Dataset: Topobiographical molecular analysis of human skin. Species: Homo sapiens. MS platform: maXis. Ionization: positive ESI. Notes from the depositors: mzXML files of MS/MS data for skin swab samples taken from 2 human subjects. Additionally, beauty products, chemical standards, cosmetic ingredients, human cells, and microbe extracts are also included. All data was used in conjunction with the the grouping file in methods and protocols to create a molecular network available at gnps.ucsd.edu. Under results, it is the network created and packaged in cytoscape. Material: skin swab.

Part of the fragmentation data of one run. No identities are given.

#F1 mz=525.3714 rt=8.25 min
525.3637 39
523.3868 16
522.8875 61
522.3858 100
521.8831 47
514.8754 6
514.3740 29
513.8722 41
513.3692 28
330.7419 5
301.7180 6
301.2179 6
272.6993 8
272.1976 8
243.1775 11
232.1974 4
231.1959 8
214.1550 13
185.1337 7
173.1539 19
115.1115 10

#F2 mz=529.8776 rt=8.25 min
529.8723 100
526.3602 17
525.4047 10
522.3613 13
521.8580 18
521.3560 53
423.1948 9
412.7444 8
365.1459 15
309.2025 8
309.1045 9
307.1028 9
305.0920 13
289.1451 8
251.1622 13
247.0483 9
231.1940 12
191.0191 15
189.0040 9
175.1309 12
173.1534 20
115.1098 12

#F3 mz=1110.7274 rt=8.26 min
1042.7145 5
1041.6656 5
1028.7534 7
1027.7401 18
1026.7363 56
1025.7316 100
249.0349 4

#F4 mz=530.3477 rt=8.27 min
530.3400 100
524.9034 7
522.3585 11
521.8559 19
521.3549 31
481.2332 8
470.7936 8
423.1938 8
367.7599 10
365.1458 13
307.1009 14
289.0897 8
251.1590 7
251.0562 8
249.0538 9
247.0469 13
234.1844 7
233.1784 10
231.1934 9
191.0193 12
189.0080 8
173.1524 17

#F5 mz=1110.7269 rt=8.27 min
1110.7126 63
1106.7312 5
1063.6571 6
1062.6826 5
1061.6707 9
1060.6797 7
1059.6675 5
1028.7457 9
1027.7489 23
1026.7363 60
1025.7323 100
389.2534 4
293.0827 4
251.0574 5
249.0408 8

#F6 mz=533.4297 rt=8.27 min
531.8380 68
531.3376 100
530.8423 79
530.3378 80
529.8705 10
522.8556 10
522.3547 11
521.8494 28
425.1928 16
309.1967 10
307.0977 13
251.0544 11
249.0618 20
247.0482 17
209.0286 13
207.0110 9
193.0189 11
191.0208 19
174.1577 9
173.1525 23
117.0919 9
115.1125 13

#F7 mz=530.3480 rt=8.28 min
530.3423 100
524.9021 7
522.3530 22
521.8628 22
521.3611 15
481.2333 7
365.1487 10
309.2047 7
307.1058 11
305.0863 13
289.0947 6
280.1801 6
252.0632 6
251.1709 6
251.0574 7
249.0638 10
247.0474 20
193.0024 7
192.0262 7
173.1534 15
161.0091 7
115.1124 9

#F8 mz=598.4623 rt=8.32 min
596.5121 23
592.4189 36
590.9388 64
590.4391 83
589.9410 100
524.3588 50
475.3602 17
457.7241 19
406.8162 19
389.2866 21
378.2837 17
349.2586 34
320.2431 30
291.2160 27
290.7288 19
272.1664 17
271.1931 17
233.1766 28
215.1683 42
157.1232 53
117.0901 23
115.0754 22

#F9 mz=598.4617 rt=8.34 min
598.4541 100
596.5129 2
596.4280 3
593.4181 2
592.9165 3
592.4178 6
591.4443 2
590.9407 8
590.4393 20
589.9393 31
322.2280 2
320.2502 2
319.7514 4
291.2212 3
290.7219 4
261.7063 4
251.1853 2
233.1753 5
215.1649 6
158.1259 3
157.1221 17
117.0907 5

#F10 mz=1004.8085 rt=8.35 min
349.2556 4
347.2794 10
291.2175 6
289.2379 25
249.2047 5
233.1743 10
232.1993 10
231.1961 47
175.1326 8
174.1578 8
173.1539 100
159.1375 4
117.0916 7
115.1113 19

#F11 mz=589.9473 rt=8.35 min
524.3543 10
349.2618 9
348.7683 14
331.2473 10
320.2488 7
319.7463 16
293.2035 11
291.2227 10
290.7244 14
273.2065 13
264.1812 18
262.2075 9
251.1890 7
235.1605 13
233.1778 21
215.1627 30
206.1391 18
175.1329 13
159.1363 7
158.1233 15
157.1222 100
115.0755 10

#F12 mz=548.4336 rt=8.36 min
548.4257 100
543.3935 7
542.8881 14
542.3915 32
541.4171 10
540.9162 23
540.4130 44
539.9134 97
510.8888 7
327.7594 6
308.2491 6
298.7405 18
289.2383 7
269.7186 14
251.1836 6
243.1737 9
233.1722 7
231.1940 10
214.1562 7
173.1535 18
117.0915 9
115.1118 12

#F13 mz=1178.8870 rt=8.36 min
1178.8732 100
1161.8555 2
1129.6135 2
1120.7942 2
1028.7678 2
1027.7322 4
1026.7360 6
1025.7188 4
957.6664 2
744.5543 2
583.4369 2
503.3017 2
425.1514 2
390.2856 2
349.2676 3
274.2102 2
161.1309 2
157.1241 4
117.0905 4
115.0760 2
98.9232 2
97.0653 2

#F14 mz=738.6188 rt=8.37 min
738.6087 11
735.8539 4
722.5771 12
721.5806 16
578.4754 4
577.4675 5
506.4012 5
433.3535 11
362.2979 5
361.2954 14
290.2406 14
289.2374 50
218.1822 10
217.1787 28
147.1270 9
146.1245 9
145.1219 100

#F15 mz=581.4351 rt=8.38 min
523.3876 9
465.3315 12
407.2993 28
350.2731 15
349.2564 14
292.2219 14
291.2193 40
289.2038 11
254.1863 8
236.0926 8
234.1769 11
233.1731 42
215.1631 35
189.1455 8
177.1100 8
176.1337 8
175.1329 34
158.1262 10
157.1222 100
141.1221 8
117.0905 21
115.0756 17

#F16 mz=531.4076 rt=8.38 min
529.8683 47
528.8405 12
522.3690 16
521.3572 38
495.3948 13
483.3447 11
465.3411 19
407.2963 22
349.2595 27
292.2203 19
291.2160 39
234.1800 11
233.1751 70
232.1981 12
231.1951 39
203.1655 16
176.1336 13
175.1322 76
173.1534 100
118.0900 11
117.0906 60
115.1114 49

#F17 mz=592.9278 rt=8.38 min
590.9385 21
590.4376 59
589.9390 80
371.2369 17
349.2577 15
348.7667 14
331.2485 13
322.2226 14
293.1979 17
291.2215 23
290.7227 29
273.2037 14
264.1822 19
262.2055 17
235.1613 33
233.1768 23
215.1628 35
206.1412 18
175.1330 31
157.1212 100
117.0916 15
115.0760 14

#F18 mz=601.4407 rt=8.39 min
601.4320 100
599.4559 29
598.9546 74
598.4524 73
593.4183 7
592.9209 13
592.4169 10
591.4442 4
590.9424 10
590.4401 25
589.9392 25
371.2417 6
291.2219 5
290.7260 6
262.2025 4
235.1602 7
233.1758 8
215.1638 9
175.1316 6
157.1230 30
117.0906 6
115.0767 7

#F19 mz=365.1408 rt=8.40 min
365.1357 100
352.3808 2
340.1761 2
243.1024 3
226.9482 2
225.1696 2
179.0894 2
173.9518 2
158.9552 2
156.0683 2

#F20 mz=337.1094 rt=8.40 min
322.3185 27
321.3161 100
303.3024 26
283.2817 19
268.2639 19
263.2792 21
254.2431 26
240.2367 26
233.2191 20
208.2158 19
195.2033 21
180.1739 21
149.1337 22
139.1110 46
137.1333 23
128.1091 22
125.1337 21
125.0981 19
109.0999 21
107.9659 21
100.1132 21
97.0986 19

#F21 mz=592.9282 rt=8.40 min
592.9194 28
590.9402 41
590.4391 91
589.9383 64
553.8821 28
524.8638 14
407.3030 16
320.7478 14
319.7451 47
291.2239 26
264.1820 22
262.2070 28
261.7058 45
235.1583 35
233.1755 34
215.1660 32
206.1402 24
175.1324 21
158.1274 22
157.1219 100
117.0920 22
115.0733 16

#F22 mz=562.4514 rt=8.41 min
560.8588 22
560.3607 63
559.8958 54
559.3900 100
558.8932 24
554.9348 16
554.4279 36
553.9255 64
551.3782 33
550.8831 15
550.3793 38
540.9174 16
539.9117 31
347.2805 25
307.1067 21
289.2349 16
231.1975 24
175.1328 20
174.1601 14
173.1530 37
117.0906 30
115.1110 33

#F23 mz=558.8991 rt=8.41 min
558.8918 100
555.8893 6
555.3829 5
553.9263 15
551.3784 11
550.8786 27
550.3813 38
540.4092 5
524.3649 5
481.2318 5
405.3304 5
347.1751 7
309.2049 5
309.1068 5
291.2161 6
289.2317 7
289.0909 5
251.1591 5
247.0479 5
231.1927 15
173.1519 23
115.1118 15

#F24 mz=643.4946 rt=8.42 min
643.4874 100
638.4468 11
637.4543 7
635.4814 17
634.9793 26
629.2818 5
590.8364 6
564.3683 8
553.3769 5
443.2796 6
402.8157 8
345.2205 9
339.2745 5
291.2135 7
278.2215 5
247.1890 7
233.1748 8
191.1578 6
190.1530 6
141.1576 6
131.1058 17
111.0784 6

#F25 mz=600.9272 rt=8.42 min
600.9319 95
598.9563 100
598.4541 95
593.4116 10
592.9174 8
592.4257 15
590.9439 13
590.4427 31
590.3698 5
589.9384 39
506.6568 5
447.2988 6
429.2835 5
349.2576 10
293.2003 7
290.7236 7
262.2028 6
261.7144 5
233.1731 6
215.1659 7
157.1238 13
117.0910 9

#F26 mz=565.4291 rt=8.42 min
563.4468 61
563.3733 9
563.3410 8
562.9432 100
562.8741 8
562.5075 9
562.4414 99
562.3706 47
561.8703 14
555.4266 9
554.9315 12
554.4316 25
553.9357 18
540.4055 16
539.9097 16
511.8972 6
347.2751 9
289.2355 7
272.2056 6
231.1970 8
173.1548 26
115.1096 10

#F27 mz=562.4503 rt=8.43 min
562.4432 100
560.8596 10
560.3659 19
559.8932 17
559.8687 17
559.3814 19
558.8912 10
554.9296 7
554.4305 12
553.9280 19
551.8815 5
551.3837 10
550.8854 11
539.9128 4
347.2796 4
280.1881 5
247.0457 8
231.1957 7
191.0238 5
173.1543 10
117.0913 4
115.1115 6

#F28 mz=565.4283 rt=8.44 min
565.4227 91
563.4453 49
563.3784 6
562.9454 100
562.8688 12
562.4453 84
562.3724 18
562.0973 7
561.8669 17
555.9300 7
555.4344 10
554.9305 18
554.4290 30
553.9263 26
540.4167 9
539.9150 9
341.7840 11
289.2348 7
243.1773 7
231.1946 8
173.1559 23
115.1138 10

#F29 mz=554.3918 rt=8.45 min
554.3853 32
552.4100 16
551.9080 60
551.4069 100
550.9039 52
543.8958 5
543.3940 14
542.8923 23
542.3910 15
301.2180 5
272.1967 7
243.1766 7
231.1952 5
214.1553 8
173.1537 12
115.1114 7

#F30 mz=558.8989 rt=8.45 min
558.8907 100
555.8936 7
555.3826 6
553.9288 14
551.3815 11
550.8781 21
550.3813 35
481.2339 9
423.1884 6
309.2052 9
307.1028 13
289.0905 7
251.1585 5
251.0539 6
249.0631 7
247.0475 7
233.1740 8
231.1964 6
193.0139 6
191.0227 9
173.1538 19
115.1125 7
